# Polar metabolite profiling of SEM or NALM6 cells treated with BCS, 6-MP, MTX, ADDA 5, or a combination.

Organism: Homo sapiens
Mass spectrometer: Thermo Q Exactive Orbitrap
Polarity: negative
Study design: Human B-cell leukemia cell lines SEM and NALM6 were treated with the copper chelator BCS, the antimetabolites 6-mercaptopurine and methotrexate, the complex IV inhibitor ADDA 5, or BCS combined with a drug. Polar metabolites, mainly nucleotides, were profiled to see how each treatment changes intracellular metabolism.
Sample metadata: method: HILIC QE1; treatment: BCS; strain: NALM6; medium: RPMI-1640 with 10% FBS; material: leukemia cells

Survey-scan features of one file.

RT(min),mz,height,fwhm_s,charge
3.41,245.982,1.8e7,3,-
3.41,257.996,1.5e7,3,-
3.41,227.005,1.5e7,3,-
3.41,242.982,1.5e7,3,-
3.41,228.013,1.2e7,3,-
3.41,257.993,1.0e7,3,-
3.41,352.971,6.9e6,4,-
3.47,213.982,3.7e7,5,-
3.47,182.010,7.3e6,8,-
3.49,153.997,5.7e8,5,-
3.49,426.938,1.3e8,10,1
3.49,351.979,2.2e7,10,1
3.49,292.965,1.5e7,6,-
3.49,410.961,1.2e7,11,-
3.49,365.975,1.1e7,6,-
3.49,381.971,1.0e7,6,-
3.49,338.958,1.0e7,6,-
3.52,257.982,3.4e9,8,1
3.52,275.980,7.3e7,8,-
3.52,122.991,5.7e7,8,1
3.52,232.974,4.5e7,8,1
3.52,184.961,3.2e7,10,1
3.52,154.963,2.1e7,10,-
3.52,228.013,1.6e7,8,-
3.52,228.951,1.2e7,10,-
3.52,126.968,9.1e6,10,-
3.52,135.986,8.4e6,8,-
3.52,82.996,7.6e6,16,-
3.52,171.988,7.3e6,6,-
3.55,229.987,2.0e8,8,1
3.55,110.991,1.6e8,30,1
3.55,350.976,1.6e8,10,-
3.55,273.977,6.6e7,8,-
3.55,196.979,3.8e7,10,2
3.55,233.982,2.9e7,8,-
3.55,261.981,2.5e7,8,-
3.55,245.982,2.3e7,8,-
3.55,257.971,2.1e7,7,-
3.55,227.005,1.9e7,8,-
3.55,242.982,1.9e7,10,-
3.55,107.991,1.7e7,10,-
3.55,129.019,1.3e7,13,-
3.55,244.974,1.1e7,8,-
3.55,172.023,1.0e7,8,-
3.55,201.002,7.8e6,8,-
3.56,230.982,9.5e6,16,-
3.57,153.997,5.4e8,5,-
3.57,304.978,9.9e6,8,-
3.57,138.002,9.7e6,8,-
3.60,394.966,2.8e9,10,1
3.60,306.986,8.2e8,8,1
3.60,276.988,5.0e7,3,-
3.60,260.993,3.3e7,10,-
3.60,428.932,1.5e7,10,-
3.60,352.971,1.4e7,11,-
3.60,245.972,1.4e7,3,-
3.60,625.949,8.1e6,3,1
3.68,228.013,1.7e7,8,-
3.70,350.976,1.5e8,7,1
3.70,139.989,3.4e7,17,-
3.70,258.000,1.0e7,5,-
3.70,201.002,9.7e6,8,-
3.73,229.987,2.2e8,8,1
3.73,257.996,2.5e7,16,1
3.73,245.982,2.4e7,8,-
3.76,410.960,1.9e7,3,-
3.76,213.982,1.9e7,6,-
3.76,625.950,1.2e7,3,1
3.76,245.972,7.1e6,3,-
3.78,229.987,2.1e8,3,1
3.78,350.976,1.6e8,3,1
3.78,232.974,4.9e7,3,1
3.78,260.981,4.3e7,3,-
3.78,276.988,3.2e7,3,-
3.78,233.982,2.9e7,3,-
3.78,245.982,2.9e7,3,-
3.78,257.968,2.8e7,3,-
3.78,242.982,2.7e7,3,-
3.78,227.005,2.1e7,3,-
3.78,257.993,1.9e7,3,-
3.78,274.980,1.2e7,10,-
3.78,244.974,1.2e7,3,-
3.78,277.975,8.5e6,17,-
3.78,153.992,6.9e6,6,-
3.84,307.989,8.3e7,10,1
3.84,227.005,2.2e7,10,-
3.84,351.979,2.2e7,10,-
3.84,394.945,1.2e7,9,-
3.84,228.979,7.3e6,17,-
3.86,260.988,3.0e7,10,-
3.88,257.968,2.8e7,10,-
3.88,352.971,1.4e7,13,-
3.88,258.000,1.2e7,11,-
3.88,304.978,1.0e7,10,-
3.89,181.992,1.1e7,14,-
3.89,138.002,8.8e6,14,-
3.92,213.982,9.2e6,5,-
3.94,306.986,6.9e8,10,-
3.94,258.985,5.5e8,10,-
3.94,259.984,4.1e8,10,-
3.94,229.987,2.4e8,10,1
3.94,350.976,1.7e8,10,-
3.94,275.980,8.2e7,10,-
3.94,303.975,6.4e7,10,-
3.94,308.982,5.3e7,10,1
3.94,232.974,5.2e7,10,-
3.94,276.988,3.6e7,10,-
3.94,233.982,3.3e7,10,-
3.94,245.982,2.8e7,10,-
3.94,242.982,2.5e7,10,1
3.94,257.993,2.3e7,8,-
3.94,228.013,1.7e7,10,-
3.94,244.974,1.4e7,3,-
3.94,257.964,1.3e7,4,-
3.94,230.982,1.2e7,13,-
4.00,229.987,2.4e8,5,-
4.00,232.974,5.7e7,4,-
4.00,231.983,1.8e7,4,-
4.00,395.000,6.9e6,22,-
4.02,228.013,1.9e7,5,1
4.07,257.982,4.2e9,24,1
4.07,229.987,2.6e8,11,1
4.07,275.980,9.0e7,11,-
4.07,273.977,8.4e7,24,-
4.07,303.975,6.9e7,24,-
4.07,232.974,6.3e7,11,-
4.07,260.981,4.2e7,24,-
4.07,233.982,3.7e7,24,-
4.07,242.982,2.7e7,19,1
4.07,228.013,1.9e7,11,-
4.07,230.982,1.4e7,23,-
4.07,87.885,1.4e7,22,-
4.10,122.991,5.8e7,25,-
4.13,138.986,6.2e8,60,1
4.13,197.987,2.1e8,70,1
4.13,169.992,1.9e8,60,1
4.13,350.976,1.9e8,28,1
4.13,110.991,1.7e8,14,1
4.13,152.989,1.4e8,70,1
4.13,231.990,4.0e7,23,-
4.13,200.018,3.8e7,49,-
4.13,168.984,3.3e7,70,-
4.13,245.982,3.1e7,11,-
4.13,227.005,2.5e7,11,-
4.13,257.971,2.2e7,11,-
4.13,213.992,2.0e7,49,-
4.13,204.979,1.4e7,59,-
4.13,274.980,1.2e7,11,-
4.13,106.996,9.8e6,71,-
4.13,215.995,9.6e6,37,-
4.13,175.010,8.5e6,37,-
4.13,151.981,7.9e6,48,-
4.13,301.011,7.4e6,11,-
4.15,205.987,5.0e7,49,-
4.15,199.010,2.7e7,60,-
4.15,217.987,2.1e7,49,-
4.15,308.991,1.1e7,23,-
4.15,124.994,1.1e7,43,-
4.15,275.973,7.1e6,19,-
4.17,260.988,3.0e7,24,-
4.18,257.968,2.9e7,24,-
4.18,257.993,2.2e7,11,1
4.18,258.000,1.3e7,20,-
4.23,245.972,7.2e7,5,-
4.23,625.950,3.1e7,5,-
4.23,641.945,2.5e7,4,-
4.23,410.961,1.5e7,5,-
4.26,790.939,6.8e8,19,1
4.26,87.997,7.0e6,17,-
4.29,87.884,1.7e7,19,-
4.29,203.995,1.0e7,60,-
4.29,171.988,9.7e6,57,-
4.29,199.983,9.4e6,49,-
4.29,135.986,8.5e6,29,-
4.31,259.978,3.6e8,24,-
4.31,110.991,1.5e8,16,-
4.31,260.992,4.7e7,23,-
4.31,257.996,2.8e7,13,-
4.31,261.981,2.6e7,24,-
4.31,216.979,1.9e7,60,-
4.31,172.023,1.5e7,59,-
4.31,193.008,1.3e7,40,-
4.31,257.964,1.2e7,4,-
4.31,304.978,1.0e7,5,-
4.31,201.002,1.0e7,46,-
4.31,171.015,9.0e6,38,-
4.31,277.975,8.2e6,8,-
4.31,112.987,7.7e6,13,-
4.31,212.984,7.1e6,49,-
4.31,189.992,7.1e6,40,-
4.34,394.966,3.2e9,23,1
4.34,352.971,1.6e7,23,-
4.34,641.945,1.1e7,5,-
4.34,245.972,1.0e7,3,-
4.34,625.950,9.2e6,3,-
4.36,306.986,8.2e8,23,1
4.36,276.988,5.6e7,14,-
4.36,261.996,7.2e6,14,-
4.37,153.997,6.0e8,40,1
4.37,123.999,1.1e7,24,-
